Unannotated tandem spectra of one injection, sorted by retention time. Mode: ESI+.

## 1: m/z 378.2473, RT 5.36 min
(97.0920, 45%),(101.1292, 14%),(101.9139, 10%),(109.1386, 18%),(113.1528, 52%),(123.1093, 41%),(125.0743, 22%),(127.1423, 22%),
(135.0646, 10%),(139.1632, 35%),(197.2406, 10%),(247.2498, 19%),(248.2312, 12%),(265.2591, 41%),(273.3093, 15%),(327.3804, 9%),
(329.2646, 8%),(331.1917, 11%),(332.6973, 27%),(334.2466, 9%),(343.1754, 27%),(346.4110, 19%),(360.3574, 100%),(361.3171, 61%)

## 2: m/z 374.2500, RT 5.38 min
(99.0397, 10%),(109.1194, 8%),(111.1462, 9%),(113.1412, 5%),(123.0994, 16%),(137.1059, 9%),(141.0814, 10%),(153.0431, 12%),
(157.1108, 11%),(165.2157, 6%),(167.1562, 6%),(171.0504, 7%),(175.2169, 4%),(181.1611, 5%),(183.2166, 8%),(193.1879, 13%),
(209.2139, 4%),(211.2637, 14%),(217.2398, 4%),(235.2368, 4%),(269.3287, 7%),(271.2883, 8%),(275.2896, 5%),(283.3100, 5%),
(293.2290, 17%),(297.0442, 9%),(300.2741, 6%),(311.2717, 100%),(314.3465, 5%),(321.3479, 5%),(329.2275, 72%),(329.9325, 6%),
(339.3165, 16%),(342.4004, 6%),(356.2863, 31%),(357.2955, 59%)

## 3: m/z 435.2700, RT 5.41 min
(121.1068, 7%),(123.1358, 11%),(143.1606, 9%),(183.2283, 13%),(203.2245, 7%),(209.1815, 10%),(215.2377, 9%),(221.2199, 13%),
(227.2271, 17%),(254.2800, 10%),(266.3209, 8%),(271.3094, 12%),(281.2749, 42%),(293.3557, 16%),(323.0705, 8%),(329.1624, 8%),
(347.3920, 10%),(349.4264, 8%),(356.2550, 11%),(361.4276, 18%),(363.3459, 13%),(371.3145, 8%),(372.3552, 30%),(377.4550, 16%),
(379.3679, 9%),(382.4197, 7%),(389.2219, 6%),(390.4375, 63%),(391.3303, 12%),(393.4841, 6%),(402.7240, 6%),(403.4524, 72%),
(405.4199, 13%),(417.5063, 100%),(418.4372, 17%),(426.7721, 6%)

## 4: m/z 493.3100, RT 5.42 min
(123.1349, 8%),(169.1411, 7%),(170.1380, 7%),(183.1910, 7%),(225.2857, 6%),(249.2715, 8%),(255.3021, 8%),(263.1077, 8%),
(268.8547, 7%),(283.1828, 7%),(285.2335, 14%),(287.1853, 14%),(345.4187, 7%),(353.4104, 11%),(361.3416, 8%),(379.2640, 7%),
(380.4424, 14%),(381.4080, 9%),(395.6649, 6%),(398.8981, 8%),(405.4166, 9%),(412.4177, 24%),(417.4419, 20%),(418.8875, 8%),
(430.4342, 18%),(433.4088, 16%),(435.5108, 100%),(447.2615, 16%),(448.5063, 34%),(457.3644, 18%),(458.4086, 7%),(459.4420, 9%),
(461.4044, 34%),(474.4813, 8%),(475.4651, 90%),(476.4493, 20%)

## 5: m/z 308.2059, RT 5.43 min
(123.1202, 4%),(139.1016, 7%),(164.2144, 10%),(166.9647, 2%),(169.1975, 13%),(184.0442, 6%),(192.9153, 7%),(194.1507, 13%),
(197.2016, 3%),(202.1811, 2%),(209.2492, 3%),(212.1793, 5%),(215.2589, 2%),(220.2436, 6%),(228.2641, 4%),(236.2622, 7%),
(248.2463, 12%),(249.2481, 16%),(252.2327, 3%),(259.7915, 2%),(262.2446, 12%),(263.2260, 5%),(266.1091, 12%),(276.2455, 9%),
(278.3014, 4%),(280.2062, 8%),(289.3082, 4%),(290.3170, 100%),(291.3087, 51%),(291.9993, 5%),(293.2901, 3%)

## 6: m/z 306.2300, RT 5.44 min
(110.9843, 4%),(125.1645, 7%),(127.1664, 8%),(131.1664, 5%),(133.1104, 10%),(140.1608, 7%),(153.0845, 7%),(160.9560, 7%),
(167.1573, 7%),(168.9003, 5%),(170.9999, 9%),(179.1096, 5%),(187.1068, 6%),(192.1416, 7%),(201.1169, 13%),(215.2581, 4%),
(222.9431, 14%),(231.2403, 8%),(243.2047, 86%),(248.2171, 6%),(249.2716, 11%),(251.2240, 4%),(263.3320, 7%),(270.2460, 4%),
(271.3317, 14%),(274.3085, 17%),(277.3275, 5%),(278.3182, 11%),(288.3442, 100%),(289.3002, 33%)

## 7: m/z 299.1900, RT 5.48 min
(113.1096, 2%),(143.1008, 1%),(147.1592, 1%),(151.1723, 2%),(165.1533, 2%),(167.0862, 4%),(169.1758, 12%),(172.0745, 1%),
(183.1608, 3%),(193.2107, 5%),(198.1780, 1%),(199.2042, 5%),(209.2637, 2%),(211.2643, 11%),(225.2535, 3%),(226.2617, 3%),
(227.2746, 2%),(235.2855, 3%),(239.2866, 7%),(241.1533, 2%),(253.2817, 33%),(254.2685, 8%),(255.1537, 2%),(257.2462, 4%),
(263.3273, 17%),(266.1043, 1%),(267.3295, 13%),(271.3376, 2%),(281.2401, 100%),(282.1436, 4%),(283.3097, 2%)

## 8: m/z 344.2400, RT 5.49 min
(169.1820, 2%),(263.2284, 2%),(281.2791, 20%),(282.2216, 1%),(284.3226, 1%),(297.6824, 1%),(299.2956, 100%),(300.1055, 6%),
(309.1670, 3%),(327.3324, 12%)

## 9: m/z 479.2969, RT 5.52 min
(113.1248, 9%),(123.0494, 10%),(139.1444, 7%),(155.2049, 12%),(157.0954, 9%),(181.1613, 7%),(195.1667, 7%),(213.1689, 7%),
(215.1666, 6%),(345.3489, 7%),(349.2935, 12%),(364.3768, 7%),(366.3380, 13%),(367.3669, 8%),(378.4646, 6%),(382.3595, 16%),
(385.3955, 16%),(391.3860, 10%),(398.3732, 14%),(403.4077, 29%),(405.4034, 12%),(409.3083, 6%),(415.4917, 16%),(416.4125, 37%),
(419.4688, 16%),(420.5042, 10%),(421.3689, 60%),(422.4469, 8%),(433.4114, 15%),(434.4235, 27%),(443.5218, 11%),(444.3929, 14%),
(447.3484, 30%),(460.4509, 11%),(461.4356, 100%),(462.3268, 16%)

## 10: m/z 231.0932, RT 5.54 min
(68.8784, 2%),(85.1021, 4%),(109.1437, 14%),(110.0721, 2%),(131.0829, 6%),(135.1373, 1%),(138.1573, 4%),(139.1136, 8%),
(142.1691, 9%),(145.1915, 2%),(153.1730, 3%),(156.1934, 6%),(157.1520, 9%),(159.1041, 6%),(161.0761, 5%),(167.1813, 2%),
(169.0848, 9%),(171.2008, 14%),(173.1966, 26%),(174.0153, 4%),(175.2227, 38%),(175.9387, 5%),(187.9248, 3%),(189.2047, 34%),
(190.0263, 4%),(195.1923, 10%),(199.1916, 9%),(201.1649, 4%),(203.1868, 73%),(212.1819, 11%),(213.2191, 100%),(214.2572, 50%),
(216.2448, 2%)

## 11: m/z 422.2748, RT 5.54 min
(95.0859, 2%),(97.0649, 7%),(99.0441, 5%),(99.0806, 4%),(101.0596, 3%),(107.0853, 2%),(109.0642, 1%),(111.0809, 4%),
(113.0598, 10%),(115.0750, 3%),(115.9142, 1%),(121.1011, 2%),(123.0804, 5%),(125.0598, 2%),(125.0962, 2%),(126.9510, 1%),
(127.0752, 4%),(131.0701, 2%),(139.1119, 2%),(140.8748, 1%),(141.0902, 2%),(149.0950, 2%),(167.1066, 3%),(268.8628, 1%),
(359.2067, 1%),(376.2596, 23%),(377.2626, 100%)

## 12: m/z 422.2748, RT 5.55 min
(95.0343, 2%),(97.1186, 4%),(99.0674, 5%),(101.1302, 3%),(111.1267, 6%),(113.0590, 9%),(121.1502, 2%),(123.1039, 10%),
(125.0860, 7%),(127.1198, 4%),(139.0972, 2%),(141.1540, 5%),(153.1864, 3%),(165.0955, 3%),(169.1324, 2%),(171.0963, 2%),
(182.2268, 2%),(185.1059, 2%),(201.2088, 2%),(290.2637, 2%),(292.3449, 4%),(301.3367, 2%),(320.3540, 3%),(322.3326, 2%),
(341.2914, 3%),(343.3743, 2%),(348.3056, 4%),(359.2509, 13%),(364.4247, 3%),(376.3828, 40%),(377.3727, 100%),(378.2350, 7%),
(387.3533, 3%),(390.3534, 5%),(404.4026, 30%),(405.2913, 5%)

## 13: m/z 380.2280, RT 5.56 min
(97.1075, 8%),(111.1327, 13%),(113.1114, 19%),(120.0952, 4%),(127.1321, 8%),(131.1028, 4%),(153.1216, 9%),(157.0953, 7%),
(169.0732, 6%),(171.1452, 6%),(181.0587, 4%),(224.2813, 4%),(227.2834, 4%),(231.2387, 5%),(234.2801, 5%),(265.2529, 5%),
(283.3351, 3%),(287.1767, 4%),(289.3043, 4%),(292.2510, 14%),(293.2955, 13%),(299.0447, 5%),(301.2874, 6%),(306.2654, 7%),
(310.3643, 4%),(317.2348, 12%),(318.3438, 5%),(320.3276, 7%),(322.3544, 4%),(335.2939, 100%),(336.1795, 3%),(344.3175, 6%),
(345.3127, 42%),(348.3223, 15%),(362.2466, 85%),(363.3113, 28%)

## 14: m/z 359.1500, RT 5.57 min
(81.1155, 3%),(91.1223, 22%),(97.1070, 10%),(109.1021, 4%),(123.1390, 4%),(127.1384, 26%),(128.9862, 2%),(145.1275, 17%),
(189.1927, 2%),(195.2238, 2%),(201.1107, 4%),(219.2451, 7%),(231.2401, 7%),(233.2869, 2%),(249.2399, 30%),(250.1989, 3%),
(251.2934, 100%),(267.2490, 53%),(268.2255, 3%),(295.3589, 2%),(296.3574, 2%),(299.3334, 1%),(313.2656, 5%),(314.3905, 4%),
(324.3468, 1%),(341.3343, 46%),(342.2821, 4%),(342.9062, 1%)

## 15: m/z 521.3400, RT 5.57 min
(95.0853, 4%),(97.0650, 6%),(100.1118, 5%),(102.0904, 3%),(106.9128, 3%),(109.0777, 3%),(121.1006, 4%),(123.0423, 5%),
(123.0802, 10%),(123.0920, 12%),(124.8399, 3%),(137.1319, 3%),(151.0726, 100%),(163.0729, 9%),(165.0884, 8%),(169.0853, 4%),
(184.2103, 4%),(195.0988, 20%),(197.1134, 8%),(207.0960, 4%),(227.1241, 10%),(233.1506, 6%),(255.1196, 4%),(263.1615, 59%),
(264.2684, 4%),(265.1747, 6%),(295.1864, 15%),(309.2019, 7%),(339.2135, 15%),(472.7271, 3%),(485.3557, 16%)

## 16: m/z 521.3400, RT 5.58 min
(123.1663, 3%),(139.1777, 2%),(181.1896, 1%),(195.2085, 2%),(255.3016, 2%),(257.2923, 1%),(273.3074, 1%),(291.1558, 1%),
(295.3265, 3%),(309.3212, 1%),(329.3193, 3%),(339.3410, 12%),(373.4525, 2%),(393.4586, 2%),(403.3392, 1%),(409.3238, 2%),
(419.4995, 1%),(427.3923, 4%),(429.3295, 1%),(433.2336, 2%),(440.4857, 2%),(445.2828, 8%),(447.5017, 2%),(457.4566, 2%),
(458.5101, 3%),(461.4481, 2%),(463.4949, 5%),(475.4968, 1%),(476.4632, 3%),(485.5244, 100%),(486.4684, 4%),(489.4622, 16%),
(494.4754, 3%),(503.3740, 18%),(504.5078, 6%),(512.9424, 3%)

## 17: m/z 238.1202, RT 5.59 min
(97.1026, 3%),(121.0969, 3%),(124.1379, 29%),(126.1441, 7%),(137.1674, 2%),(141.1829, 8%),(142.0442, 2%),(151.1864, 3%),
(160.1414, 4%),(166.1941, 54%),(173.1545, 2%),(178.1885, 44%),(179.1730, 12%),(180.1951, 88%),(201.2062, 9%),(203.1898, 2%),
(204.2605, 3%),(218.1727, 2%),(219.2673, 38%),(220.2650, 100%),(221.1696, 23%)

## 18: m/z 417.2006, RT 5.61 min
(123.1369, 14%),(186.1701, 11%),(195.1920, 13%),(211.2489, 20%),(227.2868, 12%),(253.1862, 11%),(255.2688, 17%),(265.2112, 8%),
(268.2056, 8%),(269.2888, 14%),(277.2220, 9%),(283.2177, 8%),(287.2850, 17%),(313.2335, 8%),(317.3669, 8%),(329.2711, 56%),
(336.3616, 12%),(340.2425, 12%),(341.3488, 12%),(343.3361, 13%),(353.4059, 48%),(354.3748, 22%),(359.3657, 33%),(360.3307, 8%),
(370.3414, 36%),(371.3080, 43%),(372.2864, 65%),(381.3955, 10%),(382.3578, 21%),(385.4007, 23%),(386.2929, 8%),(387.7126, 18%),
(398.3612, 23%),(399.3438, 100%),(400.3578, 25%),(408.8667, 21%)

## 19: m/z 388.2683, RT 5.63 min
(99.0810, 5%),(111.0704, 3%),(113.1357, 6%),(121.1513, 2%),(123.1324, 6%),(125.1255, 2%),(127.0716, 2%),(139.1733, 3%),
(157.1294, 7%),(167.1587, 6%),(169.1310, 2%),(171.0805, 3%),(179.1070, 6%),(181.1509, 3%),(183.2285, 6%),(185.2197, 2%),
(207.2356, 7%),(211.2628, 3%),(216.2240, 2%),(225.2249, 8%),(253.2997, 3%),(267.2428, 2%),(269.2179, 6%),(283.2553, 3%),
(285.2924, 11%),(291.3540, 5%),(300.3698, 2%),(307.2968, 9%),(314.3339, 10%),(325.3272, 100%),(328.3691, 6%),(343.2807, 30%),
(353.2870, 8%),(356.3566, 2%),(370.3363, 21%),(371.3389, 30%)

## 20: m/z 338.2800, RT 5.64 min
(95.0860, 1%),(101.0598, 5%),(109.1008, 2%),(132.8338, 1%),(193.1328, 5%),(207.1004, 2%),(209.1240, 2%),(289.2277, 1%),
(292.2019, 16%),(293.2049, 100%),(306.2537, 66%),(338.2834, 3%)

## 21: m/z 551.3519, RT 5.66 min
(123.1355, 18%),(139.1142, 10%),(174.2150, 9%),(215.2739, 22%),(229.2033, 7%),(267.2672, 9%),(285.3059, 9%),(325.3395, 9%),
(329.2467, 10%),(343.4106, 18%),(365.4470, 8%),(405.4827, 17%),(417.3934, 8%),(423.4206, 13%),(437.3963, 9%),(438.7039, 10%),
(439.4493, 30%),(445.4618, 9%),(457.4183, 29%),(459.3813, 13%),(463.3993, 10%),(475.4542, 56%),(477.4694, 29%),(487.5225, 10%),
(488.3513, 10%),(491.5712, 13%),(493.3862, 100%),(495.4696, 96%),(501.4799, 8%),(517.4860, 10%),(519.4573, 65%),(524.2644, 26%),
(532.6345, 17%),(533.5258, 91%),(534.4434, 24%),(542.6962, 10%)

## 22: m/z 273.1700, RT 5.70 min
(144.0192, 1%),(149.1066, 1%),(151.1602, 5%),(167.0597, 1%),(171.1760, 32%),(176.1578, 1%),(185.2173, 2%),(189.1984, 3%),
(203.1909, 3%),(213.1880, 8%),(215.2408, 23%),(216.2514, 2%),(217.2286, 2%),(226.2665, 5%),(237.2047, 8%),(242.2837, 2%),
(243.2875, 3%),(255.3040, 74%),(256.2964, 100%),(256.9530, 8%)

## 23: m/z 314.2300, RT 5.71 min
(113.1500, 3%),(123.1317, 7%),(125.1235, 3%),(140.0714, 2%),(156.1876, 1%),(158.0165, 1%),(165.0566, 2%),(167.1573, 3%),
(169.1842, 9%),(173.1088, 2%),(182.2213, 4%),(185.2242, 5%),(186.9070, 2%),(198.0683, 2%),(199.2068, 3%),(211.1119, 23%),
(211.8184, 3%),(223.2353, 4%),(226.2541, 3%),(233.2688, 5%),(240.2500, 3%),(251.2739, 67%),(256.2981, 5%),(269.2622, 100%),
(272.2675, 3%),(273.2750, 2%),(278.3000, 5%),(282.3123, 4%),(286.3092, 4%),(292.8736, 2%),(295.6853, 3%),(296.3348, 36%),
(297.2195, 59%),(298.1387, 2%)

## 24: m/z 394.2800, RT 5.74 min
(99.1142, 21%),(101.1270, 7%),(113.1260, 10%),(115.1464, 6%),(125.1221, 16%),(125.9501, 3%),(136.9788, 4%),(139.0813, 13%),
(155.1149, 5%),(157.1712, 8%),(168.0627, 2%),(201.2243, 2%),(221.2313, 3%),(223.1316, 10%),(280.2137, 2%),(292.3015, 8%),
(297.3207, 33%),(313.3650, 5%),(315.3921, 3%),(320.3150, 7%),(331.2532, 42%),(336.2773, 3%),(348.3891, 3%),(349.4318, 11%),
(359.3722, 7%),(376.3917, 100%),(377.4304, 78%),(378.3964, 2%)

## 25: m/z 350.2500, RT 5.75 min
(113.0747, 6%),(131.1060, 4%),(136.9705, 4%),(139.0874, 3%),(153.1639, 8%),(156.9957, 3%),(185.8178, 2%),(220.2357, 13%),
(229.1868, 7%),(269.3230, 2%),(276.3364, 12%),(277.2571, 4%),(286.2943, 7%),(287.3107, 32%),(288.3579, 4%),(291.0336, 10%),
(292.3629, 34%),(301.2461, 8%),(316.2710, 5%),(318.3717, 10%),(332.3896, 100%)

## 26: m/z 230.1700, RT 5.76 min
(66.0182, 8%),(100.1234, 18%),(107.9444, 7%),(116.9735, 12%),(118.0982, 9%),(127.0117, 20%),(128.8428, 34%),(130.1328, 30%),
(141.0197, 15%),(152.9383, 9%),(170.1682, 29%),(189.0999, 36%),(195.2235, 100%),(196.1982, 13%),(198.2539, 18%)

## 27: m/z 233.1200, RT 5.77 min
(95.0493, 1%),(106.0862, 8%),(107.0896, 2%),(111.0441, 13%),(119.0861, 1%),(123.0805, 2%),(135.0806, 6%),(137.0960, 3%),
(147.0804, 2%),(149.0596, 15%),(151.0724, 2%),(159.0805, 3%),(159.1166, 2%),(161.0960, 3%),(163.0754, 3%),(171.1375, 6%),
(172.1414, 3%),(173.0954, 3%),(173.1321, 3%),(175.0752, 3%),(175.1118, 3%),(177.0903, 3%),(187.0715, 2%),(187.1115, 83%),
(187.1510, 2%),(189.1269, 2%),(191.1064, 8%),(191.1429, 5%),(201.0539, 2%),(205.0859, 4%),(205.1220, 22%),(205.1582, 2%),
(215.1064, 44%),(215.1439, 5%),(219.0649, 5%),(233.1164, 100%)

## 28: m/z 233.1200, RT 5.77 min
(111.1440, 5%),(135.1117, 1%),(137.1719, 2%),(145.1600, 1%),(147.0775, 1%),(172.1850, 3%),(175.1924, 7%),(177.0337, 3%),
(187.2206, 100%),(188.2051, 5%),(197.2278, 1%),(215.2454, 54%),(216.1782, 6%)

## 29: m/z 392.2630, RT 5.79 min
(97.1213, 11%),(99.1204, 15%),(101.1028, 5%),(113.0572, 29%),(115.1130, 6%),(121.1055, 4%),(123.0926, 20%),(149.1749, 7%),
(150.1916, 6%),(157.1471, 14%),(171.1035, 8%),(183.1483, 3%),(211.2289, 4%),(237.2464, 5%),(255.2812, 4%),(257.2657, 5%),
(271.2842, 5%),(279.3341, 4%),(287.2995, 4%),(289.3018, 3%),(292.3255, 6%),(293.2905, 9%),(295.3039, 22%),(311.3420, 9%),
(313.2840, 4%),(327.4043, 5%),(329.2835, 100%),(330.1638, 6%),(335.3116, 5%),(341.3262, 4%),(347.3395, 22%),(356.7189, 3%),
(357.4168, 6%),(360.2758, 5%),(374.3392, 47%),(375.3247, 22%)

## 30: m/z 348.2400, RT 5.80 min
(97.0649, 53%),(101.0598, 35%),(111.0434, 20%),(113.0596, 41%),(114.9600, 19%),(115.0757, 36%),(123.0803, 43%),(125.0596, 20%),
(125.0957, 28%),(127.0746, 33%),(136.0612, 100%),(137.0959, 25%),(179.9494, 17%),(192.0948, 20%),(195.1009, 38%),(195.2165, 21%),
(216.2038, 20%),(254.0811, 88%),(262.9253, 19%),(266.0520, 19%),(278.1637, 25%),(313.3197, 21%),(337.8087, 22%)

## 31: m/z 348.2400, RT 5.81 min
(101.0834, 5%),(109.1444, 5%),(115.1491, 7%),(118.0826, 3%),(125.1695, 16%),(127.0490, 5%),(139.1562, 5%),(141.0776, 4%),
(167.1942, 6%),(171.1722, 5%),(181.2014, 6%),(183.2197, 7%),(195.1635, 31%),(220.2666, 4%),(237.2271, 4%),(245.1931, 5%),
(253.2687, 6%),(254.3035, 5%),(267.3185, 12%),(271.2770, 5%),(274.3354, 16%),(284.2807, 6%),(285.3083, 52%),(290.3264, 5%),
(303.3113, 45%),(305.2948, 8%),(312.3225, 8%),(313.3051, 18%),(316.2936, 7%),(320.3040, 5%),(330.3059, 100%),(331.3026, 46%)

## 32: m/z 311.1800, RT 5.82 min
(99.0002, 4%),(109.1161, 5%),(123.1113, 16%),(125.1176, 2%),(135.1319, 3%),(137.1421, 9%),(138.1701, 4%),(139.1328, 7%),
(151.1758, 3%),(153.0833, 13%),(155.1448, 5%),(163.1654, 2%),(169.2203, 4%),(181.1413, 8%),(205.1794, 4%),(235.2340, 6%),
(237.2113, 10%),(251.2692, 16%),(252.2984, 3%),(253.2877, 15%),(265.2573, 14%),(266.2975, 6%),(269.3037, 3%),(275.2799, 16%),
(279.3189, 8%),(292.3134, 4%),(293.3068, 100%),(294.3456, 10%)

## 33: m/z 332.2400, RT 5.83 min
(101.1117, 3%),(109.1277, 5%),(113.1012, 30%),(127.0735, 3%),(139.1309, 3%),(150.0140, 3%),(151.1910, 29%),(151.9503, 4%),
(157.2011, 2%),(167.1785, 4%),(169.1922, 100%),(170.0016, 7%),(175.0593, 2%),(185.2039, 3%),(187.2374, 3%),(188.0482, 2%),
(211.2433, 3%),(227.2529, 3%),(244.2196, 3%),(255.3034, 2%),(269.2736, 33%),(283.7206, 3%),(287.1243, 40%),(288.1919, 5%),
(297.3154, 5%),(315.3340, 22%)

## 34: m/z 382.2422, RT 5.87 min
(115.1261, 13%),(123.1581, 7%),(141.1116, 4%),(143.1101, 3%),(157.0207, 3%),(176.8285, 3%),(221.2719, 3%),(226.2281, 6%),
(227.1548, 4%),(229.0373, 3%),(231.2192, 23%),(237.2043, 5%),(241.2892, 7%),(251.2501, 5%),(265.3289, 4%),(266.2847, 5%),
(271.3255, 3%),(281.1753, 4%),(304.3103, 4%),(308.3186, 10%),(309.3260, 4%),(318.3094, 4%),(319.3594, 9%),(322.3076, 7%),
(323.3167, 3%),(324.3274, 10%),(326.3138, 7%),(337.3493, 59%),(338.3629, 6%),(346.2859, 13%),(347.3718, 66%),(348.2387, 4%),
(350.3388, 34%),(364.3313, 100%),(365.3548, 33%),(366.3112, 4%)

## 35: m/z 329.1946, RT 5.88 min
(109.0341, 7%),(123.1656, 75%),(137.1135, 16%),(138.1034, 6%),(141.1865, 7%),(159.0778, 8%),(176.0988, 6%),(181.1716, 9%),
(197.2182, 9%),(213.2712, 13%),(225.2846, 7%),(235.2731, 5%),(237.2135, 12%),(251.1967, 15%),(253.1912, 14%),(284.3430, 28%),
(285.3026, 8%),(297.3107, 88%),(298.1812, 15%),(311.3297, 100%),(312.2627, 26%)

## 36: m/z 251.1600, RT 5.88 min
(68.9971, 2%),(113.1407, 8%),(123.1312, 38%),(125.1420, 2%),(129.0476, 14%),(135.0797, 2%),(137.1296, 2%),(149.1279, 6%),
(150.0278, 1%),(153.1455, 1%),(155.1995, 2%),(163.1469, 1%),(175.1213, 4%),(179.2128, 6%),(180.1089, 1%),(181.2104, 2%),
(191.1661, 18%),(191.9565, 2%),(193.1829, 9%),(195.2158, 3%),(196.0708, 1%),(209.2058, 13%),(210.0856, 1%),(215.1700, 15%),
(215.9604, 2%),(233.2926, 100%),(234.2313, 7%)

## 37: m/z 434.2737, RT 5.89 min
(97.0834, 11%),(98.9845, 9%),(113.1485, 15%),(123.1311, 30%),(139.1102, 11%),(155.1930, 20%),(157.1822, 9%),(165.1813, 7%),
(181.2017, 14%),(183.2134, 8%),(193.0300, 9%),(253.2309, 7%),(255.2855, 10%),(296.3103, 7%),(311.2964, 11%),(323.1390, 13%),
(325.1703, 8%),(329.2449, 15%),(334.3882, 17%),(335.3167, 25%),(337.3744, 11%),(346.3471, 11%),(353.3443, 38%),(355.2849, 15%),
(357.2730, 18%),(359.2858, 16%),(360.2759, 9%),(371.2684, 100%),(374.3671, 12%),(376.4254, 31%),(389.3423, 75%),(398.8361, 24%),
(402.4106, 28%),(404.3531, 17%),(416.4431, 72%),(417.3607, 46%)

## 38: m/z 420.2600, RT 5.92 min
(99.0255, 7%),(111.0612, 13%),(113.1219, 15%),(115.1460, 10%),(123.1013, 17%),(124.9035, 12%),(137.1196, 10%),(139.1679, 12%),
(141.1608, 10%),(155.1824, 14%),(165.1872, 7%),(169.1780, 21%),(185.1976, 7%),(195.2250, 8%),(209.1606, 9%),(223.2802, 8%),
(235.2808, 8%),(257.2696, 25%),(265.3061, 8%),(267.3066, 7%),(271.2869, 12%),(290.3297, 13%),(297.1516, 7%),(321.3721, 14%),
(323.3449, 9%),(339.3954, 19%),(341.2665, 40%),(346.4295, 17%),(357.3942, 41%),(360.3995, 12%),(362.4281, 10%),(375.3230, 67%),
(385.3542, 23%),(388.4251, 17%),(402.4779, 100%),(403.3043, 37%)

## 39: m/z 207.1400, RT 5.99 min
(71.0678, 41%),(82.9659, 2%),(107.1387, 2%),(111.1280, 3%),(113.1371, 7%),(125.0065, 2%),(129.1594, 4%),(137.1130, 4%),
(138.8997, 2%),(145.1042, 78%),(149.0778, 100%),(151.1381, 10%),(161.1391, 27%),(165.0897, 28%),(171.2155, 2%),(175.1484, 7%),
(177.1424, 28%),(189.2096, 97%)

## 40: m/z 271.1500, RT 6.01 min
(113.0983, 11%),(131.1571, 2%),(137.0143, 4%),(137.9949, 3%),(146.9406, 2%),(151.1891, 18%),(155.1873, 2%),(163.1897, 2%),
(165.1821, 4%),(169.2072, 40%),(171.2006, 10%),(172.2146, 2%),(183.2355, 4%),(187.2284, 1%),(193.1945, 2%),(195.2422, 6%),
(201.2163, 2%),(211.1964, 100%),(212.1821, 8%),(215.2047, 2%),(224.7512, 3%),(229.1930, 9%),(230.2432, 1%),(236.2478, 1%),
(237.2754, 1%),(239.2642, 6%),(253.3033, 76%),(254.3079, 20%),(255.2162, 5%)

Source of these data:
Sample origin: Homo sapiens
MS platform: LTQ Orbitrap Velos
Time: 0 h
Material: primary human airway epithelial cells
Method: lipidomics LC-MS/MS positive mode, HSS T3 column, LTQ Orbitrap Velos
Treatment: mock infection
Study: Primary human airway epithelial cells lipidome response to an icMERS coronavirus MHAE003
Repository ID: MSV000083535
